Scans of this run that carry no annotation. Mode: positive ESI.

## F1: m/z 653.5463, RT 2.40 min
strong (>30%): 653.544
medium (5-30%): 59.065 59.078 184.071 459.338 636.286
weak (<5%): 104.108 105.116 525.374 525.402 546.347 593.455

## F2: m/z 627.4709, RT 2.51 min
strong (>30%): 104.108 219.175 586.393
medium (5-30%): 59.065 184.076 217.012 219.169 343.978 433.031 433.328 478.326 567.251 567.286 569.389 571.220 609.264 609.304 610.391

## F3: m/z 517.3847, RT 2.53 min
strong (>30%): 517.384
medium (5-30%): 195.037 232.986 235.078 237.147 239.159
weak (<5%): 116.969 234.989 301.216 303.233 321.209 321.247 413.142 459.276

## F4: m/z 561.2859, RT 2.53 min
strong (>30%): 561.285
medium (5-30%): 59.064 544.219
weak (<5%): 459.219 501.250 520.243 520.263 520.281

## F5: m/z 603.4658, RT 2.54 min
strong (>30%): 321.209 603.462
medium (5-30%): 219.176 339.223

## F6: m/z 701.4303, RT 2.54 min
strong (>30%): 701.436
medium (5-30%): 184.072 617.471 660.289
weak (<5%): 642.306 659.291

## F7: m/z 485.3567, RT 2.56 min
strong (>30%): 485.360
medium (5-30%): 305.236 365.210
weak (<5%): 195.043 232.979 291.195 327.226 403.230

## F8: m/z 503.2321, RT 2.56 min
strong (>30%): 321.029 377.091 503.236
medium (5-30%): 147.023 232.982 433.151 444.976
weak (<5%): 116.971 129.005 165.027 195.039

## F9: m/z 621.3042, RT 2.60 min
strong (>30%): 621.310
medium (5-30%): 324.911 353.185 427.015 565.195 603.028
weak (<5%): 165.028 232.980 297.126 340.901 427.043 561.168 565.234 565.266 603.052

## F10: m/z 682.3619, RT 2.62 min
strong (>30%): 682.363
medium (5-30%): 581.242 637.302
weak (<5%): 337.023 393.090 525.180

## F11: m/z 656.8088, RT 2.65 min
strong (>30%): 583.249 637.304 639.313
medium (5-30%): 525.185 526.182 527.183 581.245 582.248 656.812
weak (<5%): 638.309 654.345

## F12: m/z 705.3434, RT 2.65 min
strong (>30%): 705.347
medium (5-30%): 69.047 547.131 664.264 675.253
weak (<5%): 184.077 645.323

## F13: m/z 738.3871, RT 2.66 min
strong (>30%): 637.305 738.391
medium (5-30%): 102.093 525.192 581.246
weak (<5%): 659.286 659.298 736.263

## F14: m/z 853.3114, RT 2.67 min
strong (>30%): 217.018 659.287 853.315
weak (<5%): 793.237

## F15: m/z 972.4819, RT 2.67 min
strong (>30%): 637.306
medium (5-30%): 581.242 654.333 972.486

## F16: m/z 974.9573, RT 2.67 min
strong (>30%): 637.306 659.286 974.957
medium (5-30%): 581.242 639.312 654.333
weak (<5%): 525.183 638.312 966.448

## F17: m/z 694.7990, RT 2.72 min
strong (>30%): 579.535
medium (5-30%): 634.451 637.301
weak (<5%): 407.257 581.237 694.803

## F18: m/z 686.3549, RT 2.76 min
strong (>30%): 669.333
medium (5-30%): 369.183 557.210 613.268 686.359

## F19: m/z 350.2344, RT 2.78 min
strong (>30%): 309.209
medium (5-30%): 195.036 277.212 308.976 350.236
weak (<5%): 266.161 267.112

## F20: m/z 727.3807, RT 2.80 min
strong (>30%): 727.383
weak (<5%): 59.063 184.078 195.034 219.172 474.307 544.380 607.248 613.256 638.430 667.160 667.202 667.405 669.291 669.331 683.437 709.357 725.099

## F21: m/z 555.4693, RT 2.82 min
strong (>30%): 59.063 555.473
medium (5-30%): 372.103 495.323
weak (<5%): 59.086 197.079 355.069 495.200 495.222 537.434

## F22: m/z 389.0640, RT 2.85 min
strong (>30%): 116.969 195.036
medium (5-30%): 134.979 371.054 389.063

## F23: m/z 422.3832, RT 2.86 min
strong (>30%): 319.284 422.381
medium (5-30%): 89.063 116.969 133.085 151.094 319.304 321.213 405.352 405.368
weak (<5%): 85.105 213.224

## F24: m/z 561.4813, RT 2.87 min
strong (>30%): 561.485
medium (5-30%): 543.467
weak (<5%): 95.087 137.133 279.232 293.241 307.256 403.357 413.348 433.397 501.306 502.298 505.123 543.391

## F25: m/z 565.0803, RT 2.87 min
strong (>30%): 371.055
medium (5-30%): 195.036 310.997 329.006 565.081
weak (<5%): 116.968 268.952

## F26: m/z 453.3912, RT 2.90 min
strong (>30%): 195.035 259.063 417.371 435.317
medium (5-30%): 59.068 217.018 259.098 393.032 453.393

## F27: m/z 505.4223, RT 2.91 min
strong (>30%): 469.405 505.419
medium (5-30%): 243.020

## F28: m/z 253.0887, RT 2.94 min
strong (>30%): 59.063 116.969 195.036
medium (5-30%): 114.949 134.979
weak (<5%): 152.991

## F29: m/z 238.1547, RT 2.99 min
strong (>30%): 84.083 116.969 117.971 195.036 196.040 238.155
medium (5-30%): 88.942 112.052 127.086 134.979 154.056 196.111 196.143
weak (<5%): 114.954 155.078 179.067 195.053 195.100

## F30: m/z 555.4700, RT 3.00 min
strong (>30%): 355.069 356.072 371.102 372.102 555.474
medium (5-30%): 59.065 207.034 208.030 223.061 224.065 266.996 267.999 281.049 282.049 298.089 429.120 520.130 538.150

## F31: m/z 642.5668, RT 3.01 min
strong (>30%): 281.247 642.566
medium (5-30%): 263.240 299.267 317.268 362.235
weak (<5%): 245.222 299.258 326.311 361.229

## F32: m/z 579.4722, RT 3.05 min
strong (>30%): 525.468 561.485
medium (5-30%): 59.063 185.127 245.226 287.247 371.359 389.343 393.371 407.381 447.422 519.366 521.312 543.472 543.502
weak (<5%): 109.104 544.483

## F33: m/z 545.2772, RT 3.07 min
strong (>30%): 229.003 435.169 545.284
medium (5-30%): 183.041 195.034 379.109
weak (<5%): 201.048

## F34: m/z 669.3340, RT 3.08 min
strong (>30%): 669.332
medium (5-30%): 440.978 441.987 613.260 613.280 618.001 636.020
weak (<5%): 148.922 217.013

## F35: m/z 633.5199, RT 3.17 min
strong (>30%): 165.088 353.198 633.517
medium (5-30%): 299.152

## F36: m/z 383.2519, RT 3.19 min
strong (>30%): 323.224 383.253
medium (5-30%): 324.231 341.234

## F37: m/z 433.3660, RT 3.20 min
strong (>30%): 238.999 433.360
medium (5-30%): 116.968 195.037 349.183 373.287 415.357
weak (<5%): 93.073 196.950 415.392

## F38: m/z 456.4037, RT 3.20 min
strong (>30%): 357.365 367.265 421.370 438.239

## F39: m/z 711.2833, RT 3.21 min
strong (>30%): 427.010 711.284
medium (5-30%): 324.907 367.281 445.021
weak (<5%): 232.981 309.212 366.952

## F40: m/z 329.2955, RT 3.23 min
strong (>30%): 312.297
medium (5-30%): 85.105 110.108

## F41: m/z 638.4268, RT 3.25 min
strong (>30%): 638.423
medium (5-30%): 59.064 232.982 503.233 504.243 517.258 518.257 518.283 578.266 582.241
weak (<5%): 59.080 184.074 526.175 578.292 636.463

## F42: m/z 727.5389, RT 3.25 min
strong (>30%): 667.516
medium (5-30%): 309.211 383.247 443.268
weak (<5%): 727.529

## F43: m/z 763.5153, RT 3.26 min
strong (>30%): 763.510
medium (5-30%): 309.209 401.256 419.228 475.308 569.296 635.509 653.502 705.472 722.448 727.537 727.571
weak (<5%): 327.224 383.242 383.258 635.468 704.402 704.425

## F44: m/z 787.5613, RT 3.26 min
strong (>30%): 443.269 727.539 787.554
medium (5-30%): 184.074 309.207 383.245 401.254 635.487 653.489
weak (<5%): 442.998 503.184 579.469 705.478 727.426 727.496

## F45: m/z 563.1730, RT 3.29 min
strong (>30%): 563.169
medium (5-30%): 117.011 533.154 533.170
weak (<5%): 75.013 195.035 369.037 533.145

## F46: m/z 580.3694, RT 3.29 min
strong (>30%): 195.035
medium (5-30%): 116.965 219.174 520.269 539.225 562.474 580.366
weak (<5%): 562.383

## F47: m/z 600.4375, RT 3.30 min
strong (>30%): 314.984 540.234
medium (5-30%): 220.176 221.177 284.957 496.227 583.376
weak (<5%): 195.037 219.170 220.192 222.219

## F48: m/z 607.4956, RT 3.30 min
strong (>30%): 165.093 323.225 431.396 607.502
medium (5-30%): 217.017 232.986 413.255 457.166 547.257 589.427
weak (<5%): 522.230 547.195 547.234

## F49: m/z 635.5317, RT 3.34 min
strong (>30%): 355.215 635.537
medium (5-30%): 59.063 59.068 184.071 337.193

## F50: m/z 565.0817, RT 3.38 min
strong (>30%): 371.054
medium (5-30%): 195.036 310.996 329.007 565.082
weak (<5%): 116.970

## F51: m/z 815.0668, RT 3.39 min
strong (>30%): 427.014 603.030 621.043 797.050 815.075
medium (5-30%): 324.911 621.070
weak (<5%): 232.983 445.030

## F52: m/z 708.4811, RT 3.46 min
strong (>30%): 708.479
medium (5-30%): 184.072

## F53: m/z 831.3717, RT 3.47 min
strong (>30%): 195.035 442.984 619.005 831.370
medium (5-30%): 116.968 618.011 637.354 813.039 813.053
weak (<5%): 617.991 637.332

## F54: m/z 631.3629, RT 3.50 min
strong (>30%): 219.174 631.359
medium (5-30%): 195.031 372.100 569.200 613.404
weak (<5%): 163.123

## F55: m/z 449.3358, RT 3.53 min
strong (>30%): 116.972 195.035 244.823 255.004 372.971 388.973 431.021
medium (5-30%): 59.063 391.069

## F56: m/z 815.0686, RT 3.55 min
strong (>30%): 427.011 603.027 621.039 797.058 815.062
medium (5-30%): 324.911 796.863
weak (<5%): 445.023 445.041 516.932 770.948

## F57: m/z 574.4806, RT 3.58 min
strong (>30%): 557.458 574.475
medium (5-30%): 149.136 195.037 277.217 473.365 521.419
weak (<5%): 279.229 303.259 401.341 406.323 411.336 415.362 441.341 459.346 487.377 539.443

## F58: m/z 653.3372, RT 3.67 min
strong (>30%): 369.180 541.150 541.168 597.215
medium (5-30%): 329.097 352.996 369.194 409.065 447.158 653.336
weak (<5%): 337.414 651.195

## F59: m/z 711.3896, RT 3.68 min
strong (>30%): 711.385
medium (5-30%): 59.064 517.203 517.336 651.363
weak (<5%): 59.089 219.175 369.182 427.020

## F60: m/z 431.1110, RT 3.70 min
strong (>30%): 195.035 237.083
medium (5-30%): 116.967
weak (<5%): 237.117

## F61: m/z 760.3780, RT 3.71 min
strong (>30%): 704.307 760.376
medium (5-30%): 163.114 184.072 195.044 219.175 223.048 371.048 371.067 372.059 486.143 566.085 648.245
weak (<5%): 656.317

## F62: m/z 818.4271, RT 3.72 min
strong (>30%): 818.431
medium (5-30%): 624.053 624.210 698.274 758.416
weak (<5%): 184.095

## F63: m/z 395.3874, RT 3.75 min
strong (>30%): 201.044 395.392
medium (5-30%): 140.987 149.138 167.146 377.391
weak (<5%): 85.102 191.181

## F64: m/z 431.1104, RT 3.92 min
strong (>30%): 195.035 237.082
medium (5-30%): 116.968 431.113

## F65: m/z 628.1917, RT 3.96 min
strong (>30%): 355.068 371.103 445.115 628.198
medium (5-30%): 207.027 223.063 266.995 281.051 341.016 359.023
weak (<5%): 297.103

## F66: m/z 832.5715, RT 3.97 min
strong (>30%): 832.571
medium (5-30%): 184.072
weak (<5%): 195.050 576.262 688.460 829.926

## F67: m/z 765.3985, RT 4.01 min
strong (>30%): 748.374
medium (5-30%): 378.182 542.207 765.398
weak (<5%): 294.086 486.138

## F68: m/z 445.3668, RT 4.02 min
strong (>30%): 445.363
medium (5-30%): 167.070 195.041 375.285 427.014 427.352
weak (<5%): 203.104

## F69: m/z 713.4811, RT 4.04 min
strong (>30%): 219.171 584.337
medium (5-30%): 163.112

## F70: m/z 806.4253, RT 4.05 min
strong (>30%): 59.072 184.070

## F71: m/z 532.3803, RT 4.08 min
strong (>30%): 313.281 532.377
medium (5-30%): 354.340
weak (<5%): 195.036

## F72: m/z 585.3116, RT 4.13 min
strong (>30%): 195.036 585.309
medium (5-30%): 116.968 524.983
weak (<5%): 134.977

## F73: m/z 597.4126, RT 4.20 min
strong (>30%): 317.176 319.194

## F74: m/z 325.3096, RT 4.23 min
strong (>30%): 69.074 325.314
medium (5-30%): 59.062 69.085 81.069 123.083 195.038 224.111
weak (<5%): 55.062 271.196

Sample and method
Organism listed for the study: Homo sapiens/Rattus norvegicus
Method: QTOF positive mode
Study: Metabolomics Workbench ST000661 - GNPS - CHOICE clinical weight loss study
